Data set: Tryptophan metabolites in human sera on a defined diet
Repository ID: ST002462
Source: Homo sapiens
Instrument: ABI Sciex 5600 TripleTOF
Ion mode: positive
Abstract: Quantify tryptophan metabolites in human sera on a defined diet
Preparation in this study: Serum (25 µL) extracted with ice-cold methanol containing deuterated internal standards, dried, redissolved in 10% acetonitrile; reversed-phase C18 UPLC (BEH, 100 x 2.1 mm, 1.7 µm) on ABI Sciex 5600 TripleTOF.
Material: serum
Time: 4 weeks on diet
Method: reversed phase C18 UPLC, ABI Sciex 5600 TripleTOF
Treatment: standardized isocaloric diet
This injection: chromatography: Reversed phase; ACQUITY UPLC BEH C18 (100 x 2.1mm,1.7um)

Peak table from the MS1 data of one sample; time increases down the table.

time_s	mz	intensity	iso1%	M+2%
361	161.027	1.8e2	-	-
361	193.102	1.7e2	-	-
361	351.343	1.7e2	-	-
361	125.975	1.4e2	-	-
361	100.083	1.3e2	-	-
361	152.081	1.3e2	-	-
361	163.090	1.2e2	-	-
361	79.003	1.2e2	-	-
361	196.123	1.2e2	-	-
361	185.133	1.1e2	-	-
361	186.131	9.5e1	-	-
361	107.057	9.4e1	-	-
361	281.166	9.4e1	-	-
361	209.103	9.1e1	-	-
361	253.134	8.9e1	-	-
361	217.180	8.2e1	-	-
361	216.146	8.2e1	-	-
361	124.050	7.8e1	-	-
361	72.086	7.1e1	-	-
364	137.108	2.1e2	-	-
364	170.107	9.2e1	-	-
364	253.207	8.0e1	-	-
364	295.186	7.7e1	-	-
364	181.949	5.8e1	-	-
364	163.126	5.4e1	-	-
366	255.147	3.6e2	-	-
366	179.125	2.8e2	-	-
366	347.206	2.3e2	-	-
366	132.976	9.3e1	-	-
366	161.113	8.6e1	-	-
366	139.051	8.5e1	-	-
366	74.941	3.1e1	-	-
370	125.070	3.8e2	-	-
370	223.119	2.4e2	-	-
370	187.244	2.1e2	-	-
370	243.144	1.9e2	-	-
370	96.051	1.6e2	-	-
370	224.151	1.5e2	-	-
370	207.119	1.4e2	-	-
370	235.119	1.3e2	-	-
370	167.122	1.0e2	-	-
370	98.068	7.5e1	-	-
370	155.018	7.4e1	-	-
370	225.980	7.1e1	-	-
370	181.071	6.4e1	-	-
373	218.046	2.3e2	-	-
373	97.072	6.9e1	-	-
373	158.168	4.1e1	-	-
375	68.997	5.6e1	-	-
377	139.088	2.1e2	-	-
377	265.132	1.0e2	-	-
380	215.105	1.5e2	-	-
382	188.089	5.6e2	-	-
382	303.211	4.7e2	-	-
382	377.258	4.5e2	29	-
382	187.078	1.8e2	-	-
382	188.071	1.6e2	-	-
382	327.114	1.5e2	-	-
382	358.240	1.3e2	-	-
382	113.043	1.2e2	-	-
382	209.099	8.9e1	-	-
382	198.094	8.4e1	-	-
382	238.188	8.3e1	-	-
382	112.086	7.1e1	-	-
382	172.118	7.1e1	-	-
384	130.077	4.9e2	-	-
384	300.177	3.7e2	-	-
384	171.117	2.6e2	-	-
384	219.197	2.5e2	-	-
384	146.073	2.5e2	-	-
384	260.062	2.4e2	-	-
384	163.091	2.1e2	-	-
384	171.050	1.1e2	-	-
384	113.068	1.1e2	-	-
384	135.055	1.1e2	-	-
384	210.065	9.9e1	-	-
384	413.315	9.3e1	-	-
384	222.098	8.7e1	-	-
384	271.291	7.8e1	-	-
384	282.309	7.3e1	-	-
387	335.163	5.1e2	-	-
387	285.161	3.9e2	-	-
387	151.127	3.4e2	-	-
387	126.970	2.9e2	-	-
387	313.180	2.6e2	-	-
387	179.123	2.4e2	-	-
387	142.978	2.0e2	-	-
387	189.092	1.8e2	-	-
387	253.207	1.8e2	-	-
387	251.152	1.7e2	-	-
387	225.134	1.4e2	-	-
387	158.018	1.1e2	-	-
387	197.932	1.1e2	-	-
387	177.072	1.1e2	-	-
387	200.095	1.0e2	-	-
387	355.150	1.0e2	-	-
387	115.949	1.0e2	-	-
387	305.191	1.0e2	-	-
387	222.139	7.5e1	-	-
387	311.179	6.4e1	-	-
389	134.083	9.6e1	-	-
389	181.141	5.1e1	-	-
391	353.354	4.5e2	-	-
391	259.180	3.4e2	-	-
391	166.102	2.7e2	-	-
391	97.961	2.6e2	-	-
391	153.142	2.0e2	-	-
391	167.933	1.8e2	-	-
391	116.985	1.8e2	-	-
391	171.095	1.7e2	-	-
391	167.085	1.6e2	-	-
391	234.008	1.5e2	-	-
391	125.975	1.4e2	-	-
391	234.136	1.4e2	-	-
391	132.015	1.3e2	-	-
391	103.964	1.2e2	-	-
391	132.076	1.1e2	-	-
391	221.178	1.1e2	-	-
391	391.237	1.1e2	-	-
391	185.134	1.0e2	-	-
391	121.074	1.0e2	-	-
391	255.259	7.6e1	-	-
391	93.077	6.3e1	-	-
393	153.104	2.2e2	-	-
393	154.104	8.0e1	-	-
393	184.904	5.5e1	-	-
393	132.114	5.2e1	-	-
396	369.395	5.6e2	-	-
396	341.131	5.6e2	-	-
396	181.105	5.6e2	-	-
396	129.080	5.4e2	-	-
396	203.074	4.3e2	-	-
396	317.189	4.2e2	-	-
396	336.167	3.7e2	-	-
396	465.498	3.4e2	-	-
396	140.081	3.3e2	-	-
396	109.110	3.3e2	-	-
396	193.105	3.3e2	-	-
396	301.180	3.1e2	-	-
396	223.116	3.0e2	-	-
396	166.108	2.9e2	-	-
396	123.091	2.7e2	-	-
396	227.150	2.4e2	-	-
396	225.279	2.4e2	-	-
396	121.112	2.2e2	-	-
396	149.072	2.2e2	-	-
396	128.981	2.2e2	-	-
396	355.111	2.1e2	-	-
396	155.100	2.1e2	-	-
396	239.153	2.1e2	-	-
396	179.089	1.8e2	-	-
396	162.013	1.7e2	-	-
396	90.513	1.7e2	-	-
396	94.073	1.6e2	-	-
396	140.000	1.5e2	-	-
396	101.949	1.2e2	-	-
396	195.085	9.4e1	-	-
396	371.363	8.7e1	-	-
396	81.059	8.1e1	-	-
398	126.975	2.9e2	-	-
398	56.968	1.7e2	-	-
398	132.974	6.7e1	-	-
398	170.133	6.1e1	-	-
398	68.998	5.3e1	-	-
400	130.062	4.1e2	-	-
400	139.125	3.9e2	-	-
400	220.204	3.8e2	-	-
400	267.149	3.4e2	-	-
400	416.336	3.1e2	-	-
400	69.998	3.0e2	-	-
400	84.051	2.6e2	-	-
400	293.170	1.8e2	-	-
400	229.243	1.7e2	-	-
400	140.999	1.5e2	-	-
400	136.125	1.5e2	-	-
400	163.127	1.3e2	-	-
400	99.053	1.3e2	-	-
400	191.126	1.1e2	-	-
400	158.169	9.7e1	-	-
400	155.018	9.6e1	-	-
400	139.051	9.1e1	-	-
400	223.193	3.8e1	-	-
403	95.057	5.4e1	-	-
405	137.072	3.2e2	-	-
405	327.117	2.0e2	-	-
405	188.070	2.0e2	-	-
405	279.122	1.6e2	-	-
405	109.074	1.2e2	-	-
405	127.086	1.1e2	-	-
405	261.157	8.8e1	-	-
405	295.183	6.0e1	-	-
407	183.121	5.2e2	-	-
407	325.260	3.9e2	-	-
407	209.139	1.7e2	-	-
407	158.133	1.5e2	-	-
407	143.120	1.3e2	-	-
407	207.122	1.2e2	-	-
407	186.168	1.1e2	-	-
407	240.120	1.0e2	-	-
407	169.138	8.0e1	-	-
